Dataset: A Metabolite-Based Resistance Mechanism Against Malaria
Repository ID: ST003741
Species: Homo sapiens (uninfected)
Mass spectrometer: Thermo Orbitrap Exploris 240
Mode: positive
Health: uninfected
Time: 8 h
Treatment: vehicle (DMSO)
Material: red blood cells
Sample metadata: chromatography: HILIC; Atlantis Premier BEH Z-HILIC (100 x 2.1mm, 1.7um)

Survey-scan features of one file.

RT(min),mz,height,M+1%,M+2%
17.33,846.6631,2.0e5,-,-
17.33,894.4671,1.9e5,-,-
17.33,802.3666,1.8e5,-,-
17.33,894.3477,1.8e5,-,-
17.33,798.8945,1.7e5,-,-
17.33,802.3116,1.6e5,-,-
17.33,779.3350,1.1e5,-,-
17.33,98.9679,1.1e5,-,-
17.33,210.1097,9.4e4,-,-
17.33,837.1106,9.1e4,158,-
17.34,794.7884,3.8e5,-,-
17.34,894.1136,3.0e5,-,-
17.34,839.3314,2.0e5,-,-
17.34,892.8205,1.8e5,-,-
17.34,839.8865,1.6e5,-,-
17.34,800.7363,1.5e5,-,-
17.34,772.5053,1.2e5,-,-
17.34,888.5863,1.1e5,-,-
17.34,151.0963,1.0e5,-,-
17.36,794.9454,2.6e5,49,-
17.36,844.9981,2.1e5,-,-
17.36,795.5795,2.0e5,-,-
17.36,793.8920,1.9e5,-,-
17.36,795.0003,1.7e5,-,-
17.36,896.4062,1.2e5,-,-
17.36,837.2203,1.2e5,-,-
17.36,893.6441,1.2e5,-,-
17.37,721.0965,3.9e5,-,-
17.37,858.3928,2.9e5,-,-
17.37,845.0506,2.5e5,-,-
17.37,846.9406,2.4e5,79,-
17.37,887.4079,2.2e5,-,-
17.37,888.2330,2.1e5,-,-
17.37,891.3524,2.1e5,-,-
17.37,843.1647,1.5e5,-,-
17.37,890.2348,1.5e5,-,-
17.37,850.5568,1.1e5,-,-
17.37,886.1706,1.1e5,-,-
17.37,837.4414,9.4e4,-,-
17.39,843.3313,3.5e5,-,-
